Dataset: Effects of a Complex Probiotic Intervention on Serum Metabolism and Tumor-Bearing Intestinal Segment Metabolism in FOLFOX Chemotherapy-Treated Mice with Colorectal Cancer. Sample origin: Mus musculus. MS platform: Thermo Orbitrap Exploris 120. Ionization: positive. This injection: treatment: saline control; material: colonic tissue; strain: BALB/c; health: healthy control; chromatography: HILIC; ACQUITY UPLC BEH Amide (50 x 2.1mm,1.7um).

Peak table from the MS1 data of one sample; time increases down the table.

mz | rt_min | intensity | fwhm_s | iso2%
251.106 | 2.31 | 1.8e6 | 3 | -
260.053 | 2.31 | 1.6e6 | 6 | 7
177.102 | 2.31 | 1.5e6 | 3 | -
574.314 | 2.31 | 4.4e5 | 3 | -
328.223 | 2.31 | 3.9e5 | 6 | -
70.065 | 2.31 | 3.9e5 | 16 | -
112.087 | 2.31 | 3.0e5 | 4 | -
332.243 | 2.32 | 2.0e6 | 3 | -
182.027 | 2.32 | 6.6e5 | 3 | -
592.266 | 2.32 | 4.1e5 | 3 | -
572.298 | 2.32 | 3.3e5 | 4 | -
608.238 | 2.32 | 2.3e5 | 3 | -
176.082 | 2.33 | 2.6e6 | 6 | -
233.149 | 2.33 | 2.5e6 | 3 | -
570.283 | 2.33 | 2.3e6 | 3 | -
253.118 | 2.33 | 1.7e6 | 3 | -
104.992 | 2.33 | 3.8e5 | 16 | -
323.040 | 2.33 | 2.4e5 | 8 | -
608.392 | 2.33 | 2.2e5 | 3 | -
320.065 | 2.33 | 2.0e5 | 6 | -
329.057 | 2.33 | 1.9e5 | 7 | -
304.087 | 2.33 | 1.8e5 | 6 | -
105.110 | 2.33 | 1.8e5 | 11 | -
399.260 | 2.33 | 1.5e5 | 3 | -
200.082 | 2.33 | 1.5e5 | 6 | -
159.055 | 2.34 | 2.8e6 | 5 | -
162.112 | 2.34 | 1.5e6 | 3 | -
546.282 | 2.34 | 1.3e6 | 3 | -
259.069 | 2.34 | 8.2e5 | 9 | -
203.085 | 2.34 | 4.2e5 | 3 | -
284.126 | 2.34 | 2.4e5 | 4 | -
289.137 | 2.34 | 2.3e5 | 3 | -
568.265 | 2.34 | 2.2e5 | 3 | -
185.092 | 2.34 | 2.2e5 | 4 | -
211.039 | 2.34 | 2.0e5 | 3 | -
606.377 | 2.34 | 2.0e5 | 3 | -
75.055 | 2.34 | 1.6e5 | 17 | -
524.298 | 2.35 | 2.5e6 | 3 | -
184.073 | 2.35 | 1.9e6 | 7 | -
638.330 | 2.35 | 1.4e6 | 3 | -
621.303 | 2.35 | 1.4e6 | 3 | -
580.361 | 2.35 | 9.3e5 | 3 | -
643.286 | 2.35 | 8.8e5 | 3 | -
361.274 | 2.35 | 8.3e5 | 3 | -
217.166 | 2.35 | 7.9e5 | 4 | -
401.287 | 2.35 | 6.4e5 | 3 | -
356.183 | 2.35 | 6.2e5 | 3 | -
603.293 | 2.35 | 5.5e5 | 3 | -
326.146 | 2.35 | 4.9e5 | 3 | -
268.152 | 2.35 | 4.7e5 | 4 | -
659.259 | 2.35 | 4.7e5 | 3 | -
400.269 | 2.35 | 4.2e5 | 3 | -
402.285 | 2.35 | 3.8e5 | 3 | -
645.303 | 2.35 | 3.2e5 | 3 | -
311.119 | 2.35 | 3.0e5 | 3 | -
263.175 | 2.35 | 3.0e5 | 8 | -
482.288 | 2.35 | 2.8e5 | 3 | -
387.297 | 2.35 | 2.8e5 | 3 | -
562.255 | 2.35 | 2.5e5 | 3 | -
602.344 | 2.35 | 2.3e5 | 3 | -
158.154 | 2.35 | 2.2e5 | 28 | -
216.077 | 2.35 | 1.8e5 | 6 | -
374.254 | 2.35 | 1.7e5 | 3 | -
364.129 | 2.35 | 1.6e5 | 3 | -
85.030 | 2.35 | 1.6e5 | 3 | -
212.139 | 2.35 | 1.5e5 | 15 | -
146.117 | 2.36 | 8.3e5 | 4 | -
330.228 | 2.36 | 7.4e5 | 3 | -
238.093 | 2.36 | 7.1e5 | 4 | -
522.283 | 2.36 | 5.2e5 | 3 | -
224.113 | 2.36 | 4.8e5 | 4 | -
187.096 | 2.36 | 3.7e5 | 5 | -
623.319 | 2.36 | 3.4e5 | 3 | -
155.118 | 2.36 | 3.0e5 | 30 | -
260.075 | 2.36 | 2.7e5 | 3 | -
276.049 | 2.36 | 2.4e5 | 3 | -
85.028 | 2.36 | 2.4e5 | 5 | -
578.346 | 2.36 | 2.3e5 | 3 | -
479.277 | 2.36 | 2.2e5 | 3 | -
514.314 | 2.36 | 2.0e5 | 3 | -
328.234 | 2.36 | 1.8e5 | 5 | -
495.297 | 2.37 | 7.2e5 | 4 | -
151.086 | 2.37 | 2.8e5 | 14 | -
339.289 | 2.37 | 2.3e5 | 3 | -
199.144 | 2.37 | 1.7e5 | 21 | -
206.102 | 2.37 | 1.7e5 | 6 | -
161.071 | 2.38 | 1.2e6 | 14 | -
266.139 | 2.38 | 7.0e5 | 3 | -
175.086 | 2.38 | 6.1e5 | 5 | -
552.330 | 2.38 | 5.8e5 | 3 | -
192.113 | 2.38 | 5.0e5 | 5 | -
227.139 | 2.38 | 5.0e5 | 4 | -
172.063 | 2.38 | 4.9e5 | 5 | -
191.095 | 2.38 | 4.3e5 | 4 | -
160.097 | 2.38 | 4.0e5 | 3 | -
666.434 | 2.38 | 2.4e5 | 3 | -
496.267 | 2.38 | 2.0e5 | 3 | -
155.060 | 2.38 | 1.9e5 | 3 | -
81.045 | 2.38 | 1.8e5 | 33 | -
117.066 | 2.38 | 1.8e5 | 28 | -
